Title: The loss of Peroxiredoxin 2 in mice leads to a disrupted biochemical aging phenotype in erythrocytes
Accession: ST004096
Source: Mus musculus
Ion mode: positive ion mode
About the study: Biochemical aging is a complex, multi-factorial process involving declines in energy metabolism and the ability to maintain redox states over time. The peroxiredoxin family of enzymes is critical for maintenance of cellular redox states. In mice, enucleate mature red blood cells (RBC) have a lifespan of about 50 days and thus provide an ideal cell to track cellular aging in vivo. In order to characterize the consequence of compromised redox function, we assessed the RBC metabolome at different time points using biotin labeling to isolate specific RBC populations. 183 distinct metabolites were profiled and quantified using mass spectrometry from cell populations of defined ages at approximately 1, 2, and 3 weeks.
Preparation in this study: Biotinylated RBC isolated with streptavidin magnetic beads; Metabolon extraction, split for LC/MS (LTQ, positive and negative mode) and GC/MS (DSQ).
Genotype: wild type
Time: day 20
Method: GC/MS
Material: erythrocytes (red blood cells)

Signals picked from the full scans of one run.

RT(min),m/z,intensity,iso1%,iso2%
8.39,114.8,2.0e5,-,-
8.39,74.1,1.0e5,-,-
8.42,71.6,6.1e4,-,-
8.42,132.7,8.3e4,-,-
8.42,76.0,7.1e4,-,-
8.42,131.1,6.4e4,-,-
8.44,206.3,1.0e5,-,-
8.44,191.2,9.4e4,-,-
8.47,133.2,7.0e4,-,-
8.47,260.2,1.5e5,-,-
8.48,170.1,8.4e4,-,-
8.49,208.1,1.4e5,-,-
8.50,206.3,6.9e4,-,-
8.51,96.1,9.1e4,-,-
8.51,214.2,6.7e4,25,-
8.51,281.2,8.0e4,-,-
8.52,299.2,1.0e5,-,-
8.53,133.2,7.0e4,-,-
8.53,146.3,6.0e4,-,-
8.56,206.3,8.6e4,-,-
8.56,191.0,7.7e4,-,-
8.57,76.1,7.8e4,-,-
8.57,133.1,7.3e4,-,-
8.57,208.1,1.5e5,-,-
8.59,208.3,1.1e5,-,-
8.60,206.1,7.8e4,-,-
8.62,146.7,2.7e5,-,-
8.62,206.4,8.2e4,-,-
8.63,96.1,6.8e4,-,-
8.64,72.1,7.4e4,-,-
8.66,369.1,2.5e5,-,-
8.66,299.2,1.4e5,34,-
8.66,217.1,7.3e4,-,-
8.66,115.1,7.1e4,-,-
8.67,131.1,6.9e4,-,-
8.69,72.1,5.9e4,-,-
8.69,211.1,2.0e5,25,21
8.70,210.4,9.6e4,-,-
8.70,129.0,8.6e4,-,-
8.70,132.8,6.7e4,-,-
8.71,206.4,1.2e5,-,-
8.71,209.1,1.1e5,-,-
8.73,299.1,6.4e4,-,-
8.75,355.2,7.0e4,-,-
8.76,221.3,7.0e4,-,-
8.76,206.6,2.3e5,-,-
8.79,209.2,8.7e4,-,-
8.79,146.2,9.1e4,-,-
8.79,218.2,7.0e4,-,-
8.79,132.3,6.8e4,-,-
8.79,162.3,5.9e4,-,-
8.79,74.1,2.3e5,-,-
8.79,69.1,1.6e5,-,-
8.79,133.2,1.2e5,-,-
8.79,100.1,1.1e5,-,-
8.79,102.1,1.1e5,-,-
8.79,59.1,1.1e5,-,-
8.79,115.0,9.8e4,-,-
8.79,191.1,9.4e4,-,-
8.79,204.2,7.9e4,-,-
8.79,188.4,5.9e4,-,-
8.80,131.1,7.0e4,-,-
8.81,145.6,8.0e4,-,-
8.82,245.2,2.3e5,-,-
8.82,230.2,1.7e5,-,-
8.82,76.2,1.2e5,-,-
8.82,206.0,8.0e4,-,-
8.82,218.3,7.9e4,21,-
8.82,145.2,6.7e4,-,-
8.82,205.1,6.7e4,-,-
8.82,59.0,6.6e4,-,-
8.82,158.1,6.2e4,-,-
8.82,99.4,6.0e4,-,-
8.82,156.1,2.1e5,-,-
8.82,133.1,1.5e5,13,-
8.82,129.1,1.3e5,-,-
8.82,348.2,1.2e5,24,27
8.82,100.0,1.2e5,-,-
8.82,130.2,1.2e5,-,-
8.82,84.2,1.1e5,-,-
8.82,56.1,9.1e4,-,-
8.82,249.1,7.1e4,-,-
8.83,221.2,7.5e4,-,-
8.83,355.1,6.0e4,32,-
8.84,132.6,7.7e4,-,-
8.86,257.3,1.0e5,-,-
8.86,56.2,6.6e4,-,-
8.86,205.6,6.6e4,-,-
8.86,188.1,9.6e4,-,-
8.87,281.2,1.6e5,-,-
8.87,206.5,1.6e5,-,-
8.87,299.1,6.2e4,-,-
8.87,188.5,9.2e4,-,-
8.87,103.1,6.3e4,-,-
8.89,86.2,6.1e4,-,-
8.90,191.0,8.9e4,-,-
8.90,209.1,7.4e4,-,-
8.91,282.3,6.7e4,-,-
8.91,355.2,9.3e4,27,-
8.93,96.0,7.9e4,-,-
8.93,69.2,7.4e4,-,-
8.93,76.5,6.2e4,-,-
8.94,133.0,8.0e4,-,-
8.94,146.3,7.2e4,-,-
8.95,66.0,6.0e4,-,-
8.97,149.2,6.9e4,-,-
9.03,95.7,5.9e4,-,-
9.04,146.6,1.5e5,-,-
9.04,72.2,5.9e4,-,-
9.05,209.1,9.3e4,-,-
9.06,148.2,1.1e5,-,-
9.06,299.3,5.9e4,-,-
9.07,76.1,8.6e4,-,-
9.07,146.2,8.0e4,-,-
9.07,95.9,6.6e4,-,-
9.07,117.1,7.6e4,-,-
9.07,281.2,6.1e4,-,-
9.08,206.0,6.9e4,-,-
9.08,257.2,6.3e4,-,-
9.08,453.2,1.5e5,-,-
9.08,299.2,1.2e5,-,-
9.08,450.3,1.0e5,-,-
9.08,149.1,7.8e4,-,-
9.08,72.0,6.4e4,-,-
9.09,206.6,1.8e5,-,-
9.12,281.1,1.0e5,-,-
9.13,133.2,8.9e4,-,-
9.14,72.7,2.5e5,-,-
9.15,191.1,7.9e4,-,-
9.15,116.1,7.2e4,-,-
9.16,96.1,5.9e4,-,-
9.20,209.1,8.4e4,-,-
9.22,133.1,8.5e4,-,-
9.23,117.1,6.8e4,-,-
9.24,102.9,6.1e4,-,-
9.25,96.1,8.0e4,-,-
9.25,66.1,7.5e4,-,-
9.28,205.9,6.8e4,-,-
9.29,76.7,1.1e5,-,-
9.29,89.0,7.7e4,-,-
9.29,120.0,6.9e4,-,-
9.29,78.1,2.2e5,-,-
9.29,79.1,2.0e5,-,-
9.29,104.2,1.9e5,-,-
9.29,71.1,1.9e5,-,-
9.29,69.1,1.4e5,-,-
9.29,65.0,1.4e5,-,-
9.29,103.1,1.4e5,-,-
9.29,55.1,1.3e5,-,-
9.29,134.2,1.3e5,-,-
9.30,89.9,2.3e5,-,-
9.30,77.1,2.1e5,-,-
9.30,104.0,1.6e5,-,-
9.30,119.1,1.4e5,-,-
9.30,117.1,1.1e5,-,-
9.30,106.1,8.1e4,-,-
9.30,74.3,7.0e4,-,-
9.30,85.2,7.0e4,-,-
9.30,191.2,7.0e4,-,-
9.30,70.1,6.7e4,-,-
9.30,131.1,6.2e4,-,-
9.30,115.3,6.1e4,-,-
9.30,217.1,6.3e4,-,-
9.30,118.2,6.1e4,-,-
9.30,207.9,7.1e4,-,-
9.31,190.8,8.8e4,-,-
9.32,72.1,6.4e4,-,-
9.32,282.2,8.6e4,-,-
9.34,159.2,9.8e4,-,-
9.34,148.1,8.8e4,-,-
9.34,275.4,8.7e4,-,-
9.34,280.7,7.3e4,-,-
9.34,102.4,7.1e4,-,-
9.34,273.1,6.6e4,-,-
9.35,261.2,2.4e5,-,-
9.35,145.2,1.6e5,-,-
9.35,129.2,1.5e5,-,-
9.35,205.1,1.4e5,-,-
9.35,141.2,1.1e5,-,-
9.35,55.1,1.1e5,-,-
9.35,56.3,1.0e5,-,-
9.35,78.1,9.1e4,-,-
9.35,203.3,9.0e4,-,-
9.35,128.6,8.3e4,-,-
9.35,161.2,7.4e4,-,-
9.35,162.1,7.4e4,-,-
9.35,130.5,7.3e4,-,-
9.35,149.2,7.0e4,-,-
9.35,290.9,6.9e4,-,-
9.35,120.1,6.8e4,-,-
9.35,193.1,6.3e4,-,-
9.35,179.2,6.1e4,-,-
9.35,260.5,6.0e4,-,-
9.35,165.2,2.6e5,20,-
9.35,131.1,1.5e5,-,-
9.35,189.3,1.4e5,-,-
9.35,91.2,1.4e5,-,-
9.35,105.1,1.4e5,-,-
9.35,115.1,1.3e5,-,-
9.35,133.2,1.2e5,-,-
9.35,119.0,1.2e5,-,-
9.35,219.2,1.1e5,-,-
9.35,205.4,1.0e5,-,-
9.35,262.3,9.8e4,26,-
9.35,128.0,9.6e4,-,-
9.35,206.3,9.4e4,-,-
9.35,117.1,9.4e4,-,-
9.35,175.1,9.3e4,-,-
9.35,146.2,9.0e4,-,-
9.35,203.0,8.5e4,-,-
9.35,163.1,8.3e4,-,-
9.35,191.0,7.9e4,-,-
9.35,290.2,7.7e4,-,-
9.35,177.2,7.6e4,-,-
9.35,71.1,6.1e4,-,-
9.38,192.7,6.3e4,-,-
9.39,96.0,7.2e4,-,-
9.39,205.9,6.8e4,-,-
9.39,132.8,6.6e4,-,-
9.41,70.1,6.5e4,-,-
9.41,74.1,1.7e5,-,-
9.41,102.2,1.5e5,-,-
9.41,230.1,1.1e5,-,-
9.41,146.4,1.0e5,-,-
9.41,127.9,9.3e4,-,-
9.41,155.2,8.3e4,-,-
9.41,59.1,7.0e4,-,-
9.41,100.1,6.4e4,-,-
9.42,143.2,5.9e4,-,-
9.45,206.5,1.8e5,-,-
9.45,69.1,6.7e4,-,-
9.46,217.1,1.8e5,-,-
9.46,128.1,1.5e5,-,-
9.46,261.2,1.2e5,26,-
9.46,74.2,1.2e5,-,-
9.46,96.0,9.0e4,-,-
9.46,170.1,8.1e4,-,-
9.46,218.2,7.6e4,-,-
9.46,272.2,6.0e4,-,-
9.46,217.3,1.8e5,-,-
9.46,55.1,8.3e4,-,-
9.46,59.2,8.3e4,-,-
9.46,129.1,7.0e4,-,-
9.46,148.2,6.9e4,-,-
9.46,114.8,6.5e4,-,-
9.47,281.1,9.8e4,-,-
9.47,56.1,5.9e4,-,-
9.47,146.4,8.6e4,-,-
9.48,209.2,8.7e4,-,-
9.49,129.0,1.2e5,-,-
9.50,299.2,1.1e5,-,-
9.50,243.2,9.3e4,-,-
9.50,145.8,6.4e4,-,-
9.55,191.2,8.6e4,-,-
9.55,304.2,8.5e4,-,-
9.55,320.4,7.0e4,-,-
9.56,225.9,2.5e5,-,-
9.56,133.1,2.2e5,-,-
9.56,218.2,2.2e5,26,-
9.56,100.0,2.0e5,-,-
9.56,217.2,1.9e5,-,-
9.56,319.2,1.9e5,-,-
9.56,200.2,1.8e5,-,-
9.56,316.4,1.4e5,-,-
9.56,127.1,1.2e5,-,-
9.56,132.1,1.2e5,-,-
9.56,344.4,1.1e5,-,-
9.56,112.2,1.1e5,-,-
9.56,190.3,1.0e5,-,-
9.56,329.2,9.4e4,-,-
9.56,302.2,9.2e4,-,-
9.56,140.2,8.9e4,-,-
9.56,214.2,8.9e4,-,-
9.56,115.0,7.6e4,-,-
9.56,212.1,7.6e4,-,-
9.56,55.1,7.5e4,-,-
9.56,172.3,7.3e4,-,-
9.56,66.2,7.2e4,-,-
9.56,144.0,7.2e4,-,-
9.56,187.3,6.8e4,-,-
9.56,211.2,2.2e5,-,-
9.56,145.7,2.2e5,-,-
9.56,202.3,2.1e5,-,-
9.56,225.2,1.9e5,-,-
9.56,59.1,1.6e5,-,-
9.56,215.3,1.5e5,-,-
9.56,129.2,1.5e5,-,-
9.56,100.2,1.5e5,-,-
9.56,113.1,1.3e5,-,-
9.56,130.1,1.3e5,-,-
9.56,345.2,1.3e5,-,-
9.56,301.1,1.3e5,-,-
9.56,200.4,1.2e5,-,-
9.56,189.2,1.0e5,-,-
9.56,213.3,8.6e4,-,-
9.56,201.2,7.7e4,-,-
9.56,114.1,7.3e4,-,-
9.56,315.3,6.7e4,-,-
9.56,260.3,6.5e4,-,-
9.56,150.1,6.3e4,-,-
9.56,99.3,6.2e4,-,-
9.56,224.2,5.9e4,-,-
9.57,71.2,8.5e4,-,-
9.59,193.2,7.2e4,-,-
9.60,96.2,8.3e4,-,-
9.62,206.5,1.7e5,-,-
9.62,209.3,6.8e4,-,-
9.63,191.1,6.5e4,-,-
9.65,221.2,8.0e4,-,-
9.66,206.1,6.4e4,-,-
9.67,209.1,1.1e5,18,-
9.67,133.1,1.2e5,-,-
9.71,267.5,1.1e5,-,-
9.71,230.2,6.0e4,-,-
9.71,84.2,2.2e5,-,-
9.71,127.8,1.9e5,-,-
9.71,268.2,1.3e5,-,-
9.71,126.9,1.2e5,-,-
9.71,226.7,1.0e5,-,-
9.71,86.2,9.9e4,-,-
9.71,266.1,7.5e4,-,-
9.71,184.6,6.1e4,-,-
9.72,159.1,2.7e5,11,6
9.72,83.2,2.6e5,-,-
9.72,98.1,2.6e5,-,-
9.72,143.0,2.5e5,-,-
9.72,58.1,2.3e5,-,-
9.72,84.0,2.2e5,-,-
9.72,99.1,2.0e5,-,-
9.72,89.1,2.0e5,14,-
9.72,60.2,1.9e5,-,-
9.72,105.0,1.8e5,16,-
9.72,127.2,1.8e5,-,-
9.72,54.1,1.7e5,-,-
9.72,79.0,1.7e5,-,-
9.72,111.1,1.6e5,-,-
9.72,286.3,1.6e5,-,-
9.72,171.1,1.6e5,17,30
9.72,101.0,1.2e5,-,-
9.72,85.1,1.2e5,-,-
9.72,93.2,1.1e5,-,-
9.72,241.2,1.1e5,-,-
9.72,87.2,1.1e5,-,-
9.72,257.3,1.0e5,-,-
9.72,82.4,9.2e4,-,-
9.72,109.3,9.2e4,-,-
9.72,149.1,9.2e4,-,-
9.72,186.3,9.0e4,-,-
9.72,113.2,9.0e4,-,-
9.72,91.1,8.5e4,-,-
9.72,274.2,8.0e4,-,-
9.72,153.0,7.2e4,-,-
9.72,265.2,6.7e4,-,-
9.72,170.1,6.3e4,-,-
9.72,94.1,6.1e4,-,-
9.72,135.1,6.0e4,-,-
9.72,185.2,2.8e5,-,-
9.72,143.2,2.6e5,-,-
9.72,269.3,2.4e5,-,-
9.72,268.8,1.5e5,-,-
9.72,53.1,1.5e5,-,-
9.72,68.1,1.5e5,-,-
9.72,96.2,1.4e5,-,-
9.72,199.2,9.3e4,-,-
9.72,285.2,8.8e4,-,-
9.72,112.2,8.6e4,-,-
9.72,142.5,8.3e4,-,-
9.72,82.0,7.9e4,-,-
9.72,125.3,7.5e4,-,-
9.72,157.2,7.2e4,-,-
9.72,78.4,6.8e4,-,-
9.72,183.0,6.4e4,-,-
9.72,80.2,6.1e4,-,-
9.72,85.9,6.9e4,-,-
9.72,100.2,6.1e4,-,-
9.73,191.1,6.3e4,-,-
9.74,211.3,1.0e5,-,-
9.74,225.2,6.5e4,-,-
9.74,315.2,1.9e5,26,23
9.74,103.1,1.4e5,-,-
9.74,298.3,1.2e5,-,-
9.74,218.1,1.1e5,-,-
9.74,205.1,6.7e4,-,-
9.74,203.1,6.2e4,-,-
9.74,341.1,7.9e4,-,-
9.75,206.0,5.9e4,-,-
9.76,192.1,6.1e4,-,-
9.77,96.0,7.2e4,-,-
9.78,206.4,6.7e4,-,-
9.79,217.2,1.1e5,-,-
9.79,205.5,6.6e4,-,-
9.80,316.1,8.0e4,-,-
9.82,191.0,7.7e4,-,-
9.82,206.1,1.2e5,-,-
9.82,252.0,8.5e4,-,-
9.82,270.1,6.8e4,-,-
9.83,254.2,2.0e5,-,-
9.83,269.1,1.3e5,-,-
9.83,209.1,1.1e5,-,-
9.83,255.0,7.4e4,15,-
